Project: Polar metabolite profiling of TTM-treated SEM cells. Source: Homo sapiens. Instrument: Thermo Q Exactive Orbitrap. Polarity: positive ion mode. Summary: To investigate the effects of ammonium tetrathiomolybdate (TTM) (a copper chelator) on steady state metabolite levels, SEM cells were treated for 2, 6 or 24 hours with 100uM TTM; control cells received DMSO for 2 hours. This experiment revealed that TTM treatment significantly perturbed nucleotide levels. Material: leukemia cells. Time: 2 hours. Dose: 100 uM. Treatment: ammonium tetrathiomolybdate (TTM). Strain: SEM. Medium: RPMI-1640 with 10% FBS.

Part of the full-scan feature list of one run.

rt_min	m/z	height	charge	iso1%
7.08	721.509	4.4e5	-	-
7.08	347.146	2.4e5	-	-
7.08	155.011	2.3e5	-	-
7.08	185.185	1.4e5	-	-
7.08	293.196	1.4e5	-	-
7.08	106.087	1.3e5	-	-
7.10	75.076	9.0e5	-	-
7.10	230.086	3.9e5	-	-
7.10	290.124	1.9e5	-	-
7.10	170.082	1.2e5	-	-
7.10	416.120	1.1e5	-	-
7.10	402.104	1.1e5	-	-
7.12	116.065	5.9e5	-	-
7.12	71.069	2.7e5	-	-
7.12	125.108	1.4e5	-	-
7.12	226.160	1.3e5	-	-
7.12	424.364	1.3e5	-	-
7.14	146.166	1.5e5	-	-
7.14	173.063	1.4e5	-	-
7.14	377.156	1.2e5	-	-
7.16	195.038	6.5e5	-	-
7.16	513.087	4.2e5	-	-
7.16	166.098	4.0e5	-	-
7.16	178.160	3.7e5	-	-
7.16	786.166	2.4e5	-	-
7.16	788.617	1.6e5	-	-
7.16	226.119	1.5e5	-	-
7.16	154.134	1.5e5	-	-
7.16	228.098	1.3e5	-	-
7.16	314.136	1.3e5	-	-
7.16	526.433	1.3e5	-	-
7.16	310.093	1.2e5	-	-
7.18	144.983	9.6e5	-	-
7.18	124.087	8.9e5	-	-
7.18	158.093	5.9e5	-	-
7.18	146.981	4.6e5	-	-
7.18	263.070	3.0e5	-	-
7.18	98.097	2.8e5	-	-
7.18	157.098	2.6e5	-	-
7.18	246.109	1.3e5	-	-
7.18	109.102	1.2e5	-	-
7.20	294.133	3.0e5	-	-
7.20	174.053	1.9e5	-	-
7.20	150.067	1.5e5	-	-
7.20	312.071	1.5e5	-	-
7.20	331.065	1.1e5	-	-
7.22	402.127	2.3e5	-	-
7.22	100.076	1.4e5	-	-
7.22	185.165	1.3e5	-	-
7.24	116.068	7.9e5	-	-
7.24	202.083	3.4e5	-	-
7.24	189.124	2.1e5	-	-
7.24	313.144	1.7e5	-	-
7.24	249.098	1.4e5	-	-
7.24	378.140	1.4e5	-	-
7.24	441.166	1.3e5	-	-
7.24	142.070	1.2e5	-	-
7.30	359.109	5.6e5	-	-
7.30	388.124	1.6e5	-	-
7.30	270.117	1.5e5	-	-
7.30	373.075	1.4e5	-	-
7.30	140.071	1.4e5	-	-
7.30	150.998	1.3e5	-	-
7.31	231.081	6.3e5	-	-
7.31	163.006	4.5e5	-	-
7.31	156.150	2.8e5	-	-
7.31	473.266	2.5e5	-	-
7.31	269.100	1.7e5	-	-
7.31	200.092	1.6e5	-	-
7.31	340.104	1.5e5	-	-
7.31	372.093	1.4e5	-	-
7.31	536.166	1.3e5	-	-
7.33	341.099	5.1e5	1	25
7.33	276.999	3.7e5	-	-
7.33	227.056	2.0e5	-	-
7.35	123.044	7.4e5	-	-
7.35	238.073	6.7e5	-	-
7.35	229.155	5.0e5	-	-
7.35	191.106	4.3e5	-	-
7.35	217.072	1.9e5	-	-
7.35	448.364	1.5e5	-	-
7.35	131.118	1.3e5	-	-
7.37	113.035	5.2e5	-	-
7.37	156.075	4.5e5	-	-
7.37	243.029	4.1e5	-	-
7.37	336.157	2.9e5	-	-
7.37	237.170	2.1e5	-	-
7.37	285.120	1.9e5	-	-
7.37	274.112	1.8e5	-	-
7.37	147.092	1.8e5	-	-
7.37	275.077	1.7e5	-	-
7.39	130.068	7.4e5	-	-
7.39	241.082	6.8e5	-	-
7.39	279.100	5.5e5	-	-
7.39	147.044	4.8e5	-	-
7.39	258.989	4.4e5	-	-
7.39	305.088	3.6e5	-	-
7.39	348.141	2.6e5	-	-
7.39	205.119	2.6e5	-	-
7.39	347.098	2.4e5	-	-
